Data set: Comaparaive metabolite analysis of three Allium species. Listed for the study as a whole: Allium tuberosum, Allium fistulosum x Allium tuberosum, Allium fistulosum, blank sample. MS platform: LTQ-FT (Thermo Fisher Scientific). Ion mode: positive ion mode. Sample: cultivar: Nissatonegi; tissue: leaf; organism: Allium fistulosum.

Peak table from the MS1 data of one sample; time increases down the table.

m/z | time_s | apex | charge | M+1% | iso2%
811.436 | 1342 | 1.6e4 | - | - | -
811.378 | 1342 | 1.6e4 | - | - | -
523.217 | 1344 | 4.4e4 | - | - | -
540.244 | 1344 | 2.1e4 | - | - | -
337.041 | 1346 | 5.2e4 | - | - | -
354.067 | 1346 | 4.8e4 | - | - | -
142.097 | 1348 | 4.2e4 | - | - | -
198.185 | 1350 | 1.7e4 | - | - | -
613.933 | 1350 | 1.5e4 | - | - | -
610.260 | 1350 | 1.1e4 | - | - | -
463.130 | 1352 | 1.9e4 | - | - | -
302.020 | 1353 | 3.8e4 | - | - | -
810.449 | 1353 | 2.3e4 | 2 | 85 | -
388.012 | 1353 | 1.0e4 | - | - | -
494.332 | 1355 | 2.8e4 | - | - | -
142.097 | 1357 | 3.6e4 | - | - | -
552.063 | 1357 | 1.8e4 | - | - | -
1103.701 | 1357 | 1.4e4 | - | - | -
249.206 | 1359 | 3.8e4 | - | - | -
282.101 | 1359 | 3.2e4 | - | - | -
387.015 | 1359 | 2.4e4 | - | - | -
307.999 | 1359 | 1.7e4 | - | - | -
241.074 | 1361 | 8.4e4 | - | - | -
388.233 | 1361 | 3.1e4 | - | - | -
195.088 | 1361 | 2.2e4 | - | - | -
243.071 | 1361 | 2.0e4 | - | - | -
818.913 | 1363 | 1.0e4 | - | - | -
142.097 | 1367 | 4.5e4 | - | - | -
235.183 | 1367 | 2.5e4 | - | - | -
222.016 | 1367 | 1.1e4 | - | - | -
660.101 | 1369 | 5.6e4 | - | - | -
427.048 | 1369 | 1.1e4 | - | - | -
223.015 | 1369 | 1.1e4 | - | - | -
558.585 | 1371 | 2.7e4 | - | - | -
611.168 | 1371 | 1.7e4 | - | - | -
610.304 | 1371 | 1.1e4 | - | - | -
448.217 | 1375 | 4.0e4 | - | - | -
810.874 | 1375 | 3.3e4 | - | - | -
609.310 | 1375 | 1.3e4 | - | - | -
419.191 | 1376 | 2.5e4 | - | - | -
142.097 | 1380 | 4.2e4 | - | - | -
1120.728 | 1380 | 1.6e4 | - | - | -
307.002 | 1380 | 1.1e4 | - | - | -
503.191 | 1381 | 6.8e4 | - | - | -
537.150 | 1381 | 3.0e4 | - | - | -
578.311 | 1381 | 1.6e4 | - | - | -
811.437 | 1383 | 1.7e4 | - | - | -
236.114 | 1383 | 1.1e4 | - | - | -
609.261 | 1385 | 4.5e4 | - | - | -
810.934 | 1385 | 3.7e4 | - | - | -
610.294 | 1385 | 2.8e4 | - | - | -
388.011 | 1385 | 1.3e4 | - | - | -
182.985 | 1385 | 1.3e4 | - | - | -
540.612 | 1386 | 3.4e4 | 3 | 84 | -
534.052 | 1386 | 2.5e4 | - | - | -
812.419 | 1386 | 1.9e4 | - | - | -
382.029 | 1386 | 1.4e4 | - | - | -
241.074 | 1388 | 7.1e4 | - | - | -
376.042 | 1388 | 3.6e4 | - | - | -
625.274 | 1388 | 1.4e4 | - | - | -
590.166 | 1390 | 5.2e4 | - | - | -
995.514 | 1390 | 3.6e4 | - | - | -
371.201 | 1390 | 3.1e4 | - | - | -
660.102 | 1392 | 6.6e4 | - | - | -
512.158 | 1392 | 4.5e4 | - | - | -
471.131 | 1392 | 3.0e4 | - | - | -
224.186 | 1392 | 1.9e4 | - | - | -
1103.702 | 1392 | 1.8e4 | - | - | -
810.399 | 1394 | 6.6e4 | - | - | -
221.066 | 1394 | 3.5e4 | - | - | -
829.339 | 1394 | 2.1e4 | - | - | -
203.056 | 1394 | 2.1e4 | - | - | -
811.390 | 1394 | 1.1e4 | - | - | -
1131.450 | 1395 | 4.2e4 | 1 | 93 | -
266.232 | 1397 | 4.0e4 | - | - | -
810.845 | 1399 | 1.1e4 | - | - | -
142.097 | 1401 | 5.0e4 | - | - | -
241.075 | 1403 | 7.2e4 | - | - | -
556.000 | 1403 | 3.1e4 | - | - | -
945.314 | 1403 | 2.9e4 | - | - | -
477.992 | 1403 | 2.2e4 | - | - | -
552.063 | 1403 | 1.5e4 | - | - | -
503.084 | 1405 | 2.1e4 | - | - | -
463.131 | 1407 | 1.7e4 | - | - | -
449.108 | 1409 | 6.6e4 | - | - | -
811.378 | 1409 | 3.1e4 | 2 | 53 | -
373.222 | 1411 | 8.1e4 | - | - | -
590.166 | 1411 | 4.9e4 | 1 | 33 | -
471.131 | 1411 | 2.6e4 | - | - | -
378.029 | 1411 | 1.6e4 | - | - | -
609.217 | 1413 | 7.8e4 | 1 | 21 | -
611.287 | 1413 | 4.6e4 | - | - | -
611.168 | 1413 | 1.8e4 | - | - | -
431.080 | 1413 | 1.3e4 | - | - | -
386.020 | 1413 | 1.0e4 | - | - | -
427.041 | 1415 | 6.4e4 | - | - | -
182.985 | 1415 | 1.5e4 | - | - | -
294.264 | 1415 | 1.1e4 | - | - | -
534.218 | 1417 | 3.4e4 | - | - | -
307.999 | 1417 | 1.5e4 | - | - | -
